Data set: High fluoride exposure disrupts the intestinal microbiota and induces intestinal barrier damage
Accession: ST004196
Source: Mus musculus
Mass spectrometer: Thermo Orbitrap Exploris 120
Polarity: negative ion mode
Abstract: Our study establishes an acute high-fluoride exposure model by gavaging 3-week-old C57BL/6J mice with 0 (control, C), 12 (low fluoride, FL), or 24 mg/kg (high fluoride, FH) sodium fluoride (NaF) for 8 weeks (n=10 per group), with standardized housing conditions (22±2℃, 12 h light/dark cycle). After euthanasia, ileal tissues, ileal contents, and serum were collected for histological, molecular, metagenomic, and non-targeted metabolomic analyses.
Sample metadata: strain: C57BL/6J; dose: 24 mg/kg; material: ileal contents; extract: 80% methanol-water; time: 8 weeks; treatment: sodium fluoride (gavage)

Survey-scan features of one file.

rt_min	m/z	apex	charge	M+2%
3.63	294.0977	8.4e5	-	-
3.64	415.1025	2.6e6	1	-
3.64	146.0608	5.6e5	-	-
3.64	241.1076	1.7e6	1	-
3.64	335.1247	9.0e5	1	-
3.64	647.3036	6.6e5	-	-
3.65	239.0920	1.8e6	1	-
3.65	230.1029	1.1e6	1	-
3.65	565.1913	6.2e5	1	-
3.65	549.2540	4.5e5	1	-
3.65	481.2437	4.3e5	-	-
3.65	535.1083	1.5e6	1	-
3.65	225.1127	1.2e6	1	-
3.65	679.2986	1.2e6	2	-
3.65	609.1450	7.9e5	1	-
3.65	685.2990	7.6e5	2	-
3.65	192.0662	7.4e5	-	-
3.65	275.1032	6.3e5	-	-
3.65	202.1080	4.4e5	-	-
3.65	320.1166	4.2e5	-	-
3.66	347.1338	2.8e6	1	-
3.66	467.1662	1.3e6	1	-
3.66	387.0922	1.2e6	1	-
3.66	516.2625	8.7e5	1	-
3.66	429.0818	6.3e5	1	-
3.66	334.1316	5.2e5	-	-
3.66	674.3203	7.9e5	1	-
3.67	317.1236	1.2e6	1	-
3.67	364.1786	1.2e6	1	-
3.67	648.2996	1.0e6	2	-
3.67	162.8387	1.0e6	-	-
3.67	217.1076	5.8e5	-	-
3.67	527.0854	5.0e5	1	-
3.67	338.1713	4.7e5	-	-
3.67	380.1738	1.8e6	1	-
3.67	283.0818	1.4e6	1	-
3.67	671.3011	9.7e5	2	-
3.67	243.0615	5.5e5	2	-
3.68	321.1006	1.8e6	1	-
3.68	160.8416	1.1e6	-	-
3.68	131.0710	9.7e5	-	-
3.68	197.8075	7.0e5	-	-
3.68	195.8104	5.9e5	-	-
3.68	596.2491	4.4e5	-	-
3.68	237.0797	2.4e6	-	-
3.68	461.1077	1.2e6	1	-
3.68	121.0292	8.3e5	-	-
3.68	495.1182	1.5e6	1	-
3.68	508.2211	1.5e6	1	-
3.68	261.1338	8.8e5	-	-
3.68	417.1182	5.4e5	1	-
3.68	259.1546	4.6e5	-	-
3.69	392.1374	3.2e6	1	4
3.69	172.0975	1.1e6	-	-
3.69	838.3883	1.3e6	1	18
3.69	739.1873	5.6e5	1	-
3.70	307.0849	7.2e5	-	-
3.70	537.0795	3.9e6	1	32
3.70	531.1133	7.9e5	1	-
3.70	567.0902	6.7e5	1	-
3.70	755.2178	5.4e5	1	-
3.70	767.1624	5.3e5	2	-
3.70	752.1527	5.2e5	2	-
3.70	405.1716	4.7e5	-	-
3.70	332.6315	4.6e5	-	-
3.71	487.1235	3.1e6	1	5
3.71	564.0985	1.7e6	1	-
3.71	511.2835	1.6e6	1	-
3.71	533.1292	1.2e6	1	-
3.71	569.0898	8.6e5	1	-
3.71	241.0711	7.8e5	-	-
3.71	295.0604	7.0e5	-	-
3.71	475.2551	5.1e5	1	-
3.71	249.0610	4.7e5	-	-
3.71	493.0977	4.5e5	-	-
3.71	349.1493	3.6e6	1	4
3.71	333.6395	6.7e5	2	-
3.72	692.3311	1.8e6	1	14
3.72	206.0817	1.5e6	1	-
3.72	207.0692	1.0e6	1	-
3.72	525.1941	6.5e5	1	-
3.72	298.0416	6.4e5	-	-
3.73	933.2071	1.7e6	1	19
3.73	685.2988	9.9e5	2	-
3.73	575.2696	3.7e6	2	-
3.73	641.2903	2.5e6	2	-
3.73	173.0815	1.4e6	-	-
3.73	399.1652	1.2e6	1	-
3.73	637.1760	5.3e5	1	-
3.73	273.1337	4.8e5	-	-
3.73	664.2939	4.7e5	2	-
3.73	247.0641	4.3e5	-	-
3.74	467.0740	3.4e6	1	31
3.74	431.0973	2.5e6	1	-
3.74	202.1080	2.5e6	1	-
3.74	494.0926	1.6e6	1	-
3.74	383.1701	1.1e6	1	-
3.74	269.0449	1.1e6	1	-
3.74	909.2074	7.6e5	1	-
3.74	293.1056	7.3e5	-	-
